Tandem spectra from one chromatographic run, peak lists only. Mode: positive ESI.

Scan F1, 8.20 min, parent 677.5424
        mz  abundance
   328.288         23
   558.166         18
   576.431         12
   579.533        361
   616.171         81
   617.183        601
   617.224         17
   642.534         25
   660.568         19
   660.617         26
   677.548        999

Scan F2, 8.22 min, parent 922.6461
        mz  abundance
   577.517         42
   605.489         28
   654.622         63
   757.585         18
   778.597        182
   835.653         19
   837.678        881
   862.594         42
   922.659        999

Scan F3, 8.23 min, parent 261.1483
        mz  abundance
    54.988         80
    83.002         56
    98.976        999
    99.980        336
   101.951        125
   140.003        268
   140.960         94
   141.006        147
   141.039        192
   158.994        254
   159.031        264
   159.992         96
   160.001         48
   160.036        279
   197.099         40
   200.974         40
   201.022        148
   201.058        117
   201.073         90
   201.091        108
   201.113         27
   242.964         45

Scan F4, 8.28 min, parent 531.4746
        mz  abundance
   107.051        232
   141.168         22
   149.059        473
   163.113         61
   167.071        166
   205.118         53
   219.176         27
   419.347        709
   419.373         66
   471.200         20
   475.413        825
   475.462         60
   531.470        999

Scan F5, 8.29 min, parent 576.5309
        mz  abundance
   102.127         52
   121.063         24
   133.086         10
   277.211         54
   279.158         14
   447.253         73
   515.338         14
   541.371         15
   559.379        199
   559.417         10
   559.469         10
   574.684         20
   576.523        999

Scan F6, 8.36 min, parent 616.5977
        mz  abundance
   250.251         50
   262.253        322
   264.274         27
   280.262         40
   313.274         54
   314.275         82
   315.277         63
   327.283         15
   328.293         14
   328.316         11
   329.296         11
   341.305         36
   342.304         76
   343.309         65
   354.355         11
   354.380          9
   498.145         26
   557.155         52
   557.176         29
   579.543         14
   581.496          9
   581.538        315
   586.578          9
   598.596         82
   599.540         14
   599.569         29
   614.648         12
   616.597        999

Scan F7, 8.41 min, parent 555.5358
        mz  abundance
    57.074         23
    71.089         29
    85.103         28
   257.241         26
   285.239         43
   299.296         20
   313.274        833
   537.520        999
   555.533        232

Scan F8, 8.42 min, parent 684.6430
        mz  abundance
    73.050         14
    88.113        143
   113.057          7
   171.135         18
   266.997         22
   282.283         11
   298.279         27
   341.022         44
   342.029         17
   355.070         30
   426.406         19
   429.068          9
   429.087         28
   430.103         37
   439.360         14
   467.404         43
   546.264         11
   602.515         80
   648.628        152
   666.638        287
   684.640        999

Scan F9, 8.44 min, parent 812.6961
        mz  abundance
   184.067         67
   207.997         63
   227.117         37
   264.267        134
   341.327         51
   363.275         42
   413.281         34
   453.357         82
   511.403        230
   607.586         54
   614.639         41
   614.657         41
   627.515        289
   627.535        268
   627.561         38
   632.627        245
   645.545         42
   645.586         56
   650.651        154
   671.607         28
   671.642         68
   725.563         89
   752.535         45
   777.626         27
   794.633         31
   794.684        999
   812.687        905

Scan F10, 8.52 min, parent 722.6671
        mz  abundance
    55.060         22
    59.069         96
    88.110         46
   100.112        388
   236.246         61
   264.263        145
   265.273         32
   322.210        290
   323.225         53
   327.285        119
   339.259         36
   377.224         58
   430.339        123
   465.343         43
   575.601         48
   581.492         24
   587.594         24
   605.601        999
   605.633         49
   607.561        610
   622.618         25
   623.607        202
   623.635         99
   631.628         75
   662.513        552
   662.555         25
   705.499         53

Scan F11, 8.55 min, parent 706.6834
        mz  abundance
    59.064         75
   377.258         32
   403.952         10
   409.327        121
   435.339         33
   435.354          5
   435.373         10
   463.385         16
   489.388         57
   491.393         18
   491.423         16
   519.431         70
   519.458         23
   545.443          6
   545.457         17
   573.459         18
   573.469         12
   573.492         47
   573.520         12
   629.501         41
   629.534         54
   630.615         12
   647.545         25
   671.576         19
   689.600         13
   706.674        999

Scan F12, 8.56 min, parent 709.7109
        mz  abundance
    59.066         23
    88.113        108
   243.104         39
   563.460         83
   604.642         25
   619.503        999
   619.560         50
   622.594         37
   627.534        209
   627.552         75
   650.132        123
   692.464         66
   709.706        377

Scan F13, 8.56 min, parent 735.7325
        mz  abundance
    88.113        191
   184.071          7
   262.257          9
   264.257          9
   264.276          7
   282.281          7
   502.849          7
   612.593         13
   630.613        164
   640.159          6
   648.626         46
   648.657         11
   653.556         36
   673.850          9
   735.732        999

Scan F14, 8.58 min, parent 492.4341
        mz  abundance
    60.084         21
   102.128        999
   251.045         28
   307.111         31
   363.174         91
   419.229         44
   475.294        106

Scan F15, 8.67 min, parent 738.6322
        mz  abundance
    88.112        132
   102.127         45
   297.151         28
   432.287         42
   433.278         26
   446.369         54
   507.381         52
   535.401         23
   563.440         33
   580.525         35
   619.506        999
   651.535         44
   685.560         24
   703.573        165
   721.628         38
   738.634        965

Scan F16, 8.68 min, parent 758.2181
        mz  abundance
   147.066         18
   184.072         13
   207.031         16
   221.084         36
   266.999          9
   281.050        148
   295.103          9
   326.965         16
   341.017         72
   355.071         47
   415.035         52
   429.088         78
   503.105        118
   758.218        999

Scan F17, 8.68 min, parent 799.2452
        mz  abundance
    59.063         54
    59.069         19
   149.022         26
   391.273         13
   391.285         69
   392.286         66
   392.310         20
   525.388         18
   620.518         29
   652.129         15
   737.430         26
   739.102         26
   799.243        999

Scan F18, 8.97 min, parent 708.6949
        mz  abundance
    59.063        115
   173.115         18
   239.233         14
   263.232         23
   264.268         16
   337.275         20
   407.321         28
   409.329        357
   411.347        492
   435.346        625
   437.358         67
   463.375         60
   465.390         42
   491.410         50
   493.419         64
   495.437         20
   519.439         43
   521.454        100
   575.501        671
   575.554         15
   603.533        193
   609.632         15
   621.515         15
   632.633         51
   673.606         72
   706.375         14
   708.689        999

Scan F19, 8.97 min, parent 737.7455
        mz  abundance
    88.113        233
   179.003         22
   180.002         18
   264.265         25
   264.276          6
   431.272         19
   432.282         39
   434.246          6
   579.520         29
   579.546         12
   614.615         11
   632.632        168
   638.661          5
   650.642         53
   684.576         19
   702.570        150
   720.541         11
   720.593         24
   735.435         16
   737.745        999

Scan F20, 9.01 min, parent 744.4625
        mz  abundance
   184.073         42
   272.924        131
   310.307         36
   337.273         50
   423.373         25
   455.189         55
   591.163         31
   591.191         79
   597.486         22
   599.500        999
   600.504         77
   601.516         44
   603.530        227
   609.176         77
   609.194         29
   629.544         70
   709.512         64
   709.615         29
   742.144         25
   744.465        810

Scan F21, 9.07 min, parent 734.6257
        mz  abundance
    88.113         12
   257.211         12
   263.238         14
   411.343         13
   435.344         76
   437.359        105
   439.375         48
   461.357         83
   463.374         51
   465.399         14
   489.389         46
   491.411         30
   493.408         11
   517.421         67
   519.440         64
   521.456         13
   545.454         15
   547.470        100
   549.485         39
   573.485         51
   575.498         65
   601.520         81
   609.256         20
   647.457         44
   699.595         11
   717.595         58
   732.277         16
   734.623        999

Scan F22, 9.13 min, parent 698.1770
        mz  abundance
   521.139        141
   594.167        157
   638.154        999
   638.221         27
   656.139         21
   656.161         40
   656.182         38
   698.177        487

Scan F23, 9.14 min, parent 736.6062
        mz  abundance
   179.000        257
   194.996         48
   431.280        438
   433.260         39
   439.366         18
   447.279         26
   449.289         57
   462.362         23
   463.367         26
   551.486         27
   576.493         18
   577.495         29
   577.512         36
   611.258         34
   618.170         31
   683.562        207
   685.536         68
   687.661         32
   701.568        870
   701.639         40
   718.579         27
   718.615         25
   718.677         31
   719.511         48
   719.586        130
   719.612         36
   736.613        999

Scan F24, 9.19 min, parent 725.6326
        mz  abundance
    59.063        139
   335.124         88
   335.144         24
   341.303         48
   361.279         25
   362.275         75
   365.258         25
   413.261         13
   690.508         86
   708.522         52
   725.632        999

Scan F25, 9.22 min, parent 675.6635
        mz  abundance
   360.351        628
   640.626        999
   658.635         43
   675.663        215

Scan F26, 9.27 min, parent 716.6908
        mz  abundance
    59.063        191
   601.500         10
   716.686        999

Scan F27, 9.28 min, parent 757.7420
        mz  abundance
    55.059          6
    83.087         19
   100.113        275
   337.239         79
   338.243         60
   397.290          9
   398.294          8
   696.578         14
   697.585        197
   755.331          6
   757.738        999

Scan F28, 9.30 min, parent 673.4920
        mz  abundance
   358.336        156
   358.358         23
   636.573         20
   638.613        999
   640.601         61
   640.628         20
   641.613         20
   641.647        198

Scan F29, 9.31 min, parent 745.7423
        mz  abundance
    88.077         47
    88.113        630
    89.118         26
   184.077         15
   185.068         20
   545.462         34
   604.535         44
   630.554         36
   679.594         28
   685.626         42
   745.735        999

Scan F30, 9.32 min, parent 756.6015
        mz  abundance
   184.074          8
   337.238        198
   360.341         11
   397.279          7
   416.303         11
   696.582        340
   696.636          8
   756.602        999

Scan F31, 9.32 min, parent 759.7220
        mz  abundance
    55.058         72
   100.113        316
   101.116        127
   102.092        271
   102.129        656
   184.073        999
   185.081         90
   337.241        563
   338.245         61
   339.249         85
   627.536         50
   640.604        184
   640.635        264
   658.613        135
   696.568        200
   696.598        447
   757.162         54

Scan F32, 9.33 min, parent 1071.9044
        mz  abundance
   413.266        851
   414.269        538
   555.868         22
   680.613        530
   681.621        999
  1013.748         30

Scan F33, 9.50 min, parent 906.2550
        mz  abundance
   147.067         10
   207.029         19
   221.083         35
   266.998         16
   281.049         39
   295.107         11
   341.023         49
   355.068        132
   415.037          7
   429.086        171
   489.046          6
   503.099         19
   577.134          9
   651.143         10
   889.233         26
   903.340         11
   903.900          9
   906.254        999

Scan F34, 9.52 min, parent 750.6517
        mz  abundance
    81.066         18
    88.114         72
   361.273         16
   451.375         45
   453.388         58
   463.370         41
   477.397        149
   477.432         54
   479.405         82
   493.415         49
   493.466         12
   505.430         58
   507.413         18
   521.434         44
   521.457        119
   521.488         31
   533.457         19
   535.501         13
   549.451         16
   549.483        334
   549.522         67
   563.505         78
   575.492         52
   577.515        105
   617.563         14
   715.573         22
   715.651         37
   750.655        999

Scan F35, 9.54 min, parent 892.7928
        mz  abundance
   339.299         19
   573.487         22
   575.388         28
   575.500        277
   576.502         24
   577.515        193
   578.529         17
   579.536         30
   591.499         19
   592.491         47
   592.519         17
   593.475         12
   593.503         71
   595.518         12
   601.517        171
   603.531        302
   605.549         12
   617.525         13
   618.508         65
   619.521        119
   745.587         22
   827.634         29
   827.665         66
   839.725         13
   857.677         23
   857.752        309
   875.760        134
   892.788        999

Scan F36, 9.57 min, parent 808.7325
        mz  abundance
    88.113        181
   523.470         40
   549.475         35
   549.495         33
   551.500         42
   577.513        614
   605.549         18
   757.579         16
   773.606         41
   773.640         19
   791.662         13
   791.693         26
   808.723        999

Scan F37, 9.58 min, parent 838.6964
        mz  abundance
   311.245         55
   467.373         57
   493.421        699
   493.454         49
   495.378         56
   521.261        202
   523.474        282
   547.482        133
   551.510         88
   565.431        102
   565.486        353
   567.456         97
   575.502         55
   577.518        333
   593.497        163
   595.471         54
   597.491         64
   599.493         51
   623.489         61
   623.513        117
   653.548        112
   761.507        981
   769.619         75
   773.532        999
   791.552        567
   821.649        112
   821.682        157
   821.727         78

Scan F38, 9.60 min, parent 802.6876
        mz  abundance
   503.403         47
   503.435         16
   505.426        129
   507.433         98
   517.431         58
   519.452         29
   521.450         26
   522.514         37
   531.432         16
   543.430         16
   545.449         19
   557.457         23
   559.475         17
   559.512         13
   573.484         20
   585.490         33
   587.484         34
   587.509         19
   599.514         20
   601.508         41
   601.531         83
   769.599         18
   769.622         24
   769.654         24
   784.797         16
   785.641         27
   785.669         34
   802.685        999

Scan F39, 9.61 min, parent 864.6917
        mz  abundance
   465.352         76
   519.438        450
   545.454         48
   547.456         39
   549.484        512
   551.497        195
   551.518        144
   563.466        102
   565.422         51
   565.481        332
   573.488        271
   575.491        107
   575.524         66
   577.519        481
   579.530         56
   591.493        999
   593.515         44
   601.520         38
   603.517         42
   605.553         57
   619.549        122
   647.489         53
   647.509         90
   795.647         73
   829.725        122
   847.669         78
   847.701         92
   847.743        555

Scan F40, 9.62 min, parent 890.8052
        mz  abundance
   279.230         36
   545.456        110
   571.474         21
   575.498         69
   577.516        512
   589.482         61
   591.491        817
   593.506         43
   603.532        110
   617.512        999
   619.528         35
   873.751        755

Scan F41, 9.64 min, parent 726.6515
        mz  abundance
    88.115          6
    95.087         14
   225.217          7
   239.239          9
   337.276         11
   425.382          7
   426.406         10
   439.380         73
   453.393        283
   467.406        265
   481.424        240
   495.439         70
   509.455        304
   523.471        116
   537.483        144
   551.502         28
   565.532         25
   691.613         13
   691.648         21
   691.675         15
   726.659        999

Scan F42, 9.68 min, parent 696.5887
        mz  abundance
   199.073        118
   199.091         62
   241.086        266
   255.135        119
   297.148        391
   353.210        450
   353.237         72
   511.381        354
   567.409         48
   567.441        507
   579.535         28
   581.527        395
   581.567        121
   623.503        999
   623.555         56
   679.563        243
   696.585        706

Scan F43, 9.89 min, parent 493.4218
        mz  abundance
    60.083         45
   102.128        922
   103.132        299
   308.119         37
   364.181         40
   476.274         23
   476.305        160
   493.415        999

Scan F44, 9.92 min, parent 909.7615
        mz  abundance
    59.062         35
   597.483         76
   599.508         64
   822.055         42
   823.677         37
   824.678        999
   827.685         61
   849.560         21
   865.685         27
   909.754        925

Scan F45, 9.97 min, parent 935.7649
        mz  abundance
    59.064         23
   848.041         20
   850.697        999
   899.681         31
   899.724         24
   918.836         29
   935.766        677

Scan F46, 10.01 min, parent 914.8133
        mz  abundance
    88.113        136
   601.520         12
   603.532        148
   615.502          9
   897.749         39
   914.810        999

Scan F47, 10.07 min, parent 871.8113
        mz  abundance
   243.211         20
   261.221         75
   262.224         39
   263.234         30
   313.272         26
   317.246         31
   337.273         24
   548.475         26
   571.470        151
   572.474        271
   573.486        533
   574.489        964
   575.501        509
   576.504        887
   578.518         23
   597.485        389
   598.489        836
   599.501        189
   600.503        414
   601.513         49
   602.520        120
   626.516         37
   836.716        159
   854.727        999
   868.964         67

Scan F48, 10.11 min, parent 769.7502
        mz  abundance
   467.410         61
   468.407         81
   495.439        567
   496.443        999
   523.471        284
   524.474        617
   551.503        220
   552.503        572
   580.538         55

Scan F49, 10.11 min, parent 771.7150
        mz  abundance
   183.179          8
   184.072          6
   468.395         20
   469.419         31
   470.418         30
   495.434         47
   495.447         13
   496.445        182
   497.445        286
   498.391         14
   498.450        204
   523.454         10
   523.481         21
   524.477        133
   525.472         93
   525.500         16
   526.480        153
   551.479         14
   551.514         29
   552.471          7
   552.506         81
   553.512         90
   553.528         59
   554.514        163
   580.521         11
   771.712        999

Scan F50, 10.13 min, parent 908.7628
        mz  abundance
   561.476         34
   563.501         28
   575.505         24
   587.501         79
   589.522         63
   609.479         18
   611.498         41
   623.500         17
   625.524         16
   649.521         14
   825.691         31
   826.689        522
   891.711         14
   891.739         26
   891.769         28
   908.762        999

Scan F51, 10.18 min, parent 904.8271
        mz  abundance
   100.112         17
   102.129        250
   547.477          8
   599.494          6
   901.933         13
   904.826        999

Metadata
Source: Homo sapiens
Study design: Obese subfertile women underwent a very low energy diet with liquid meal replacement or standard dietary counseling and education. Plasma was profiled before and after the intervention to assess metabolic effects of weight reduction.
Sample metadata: material: plasma
Data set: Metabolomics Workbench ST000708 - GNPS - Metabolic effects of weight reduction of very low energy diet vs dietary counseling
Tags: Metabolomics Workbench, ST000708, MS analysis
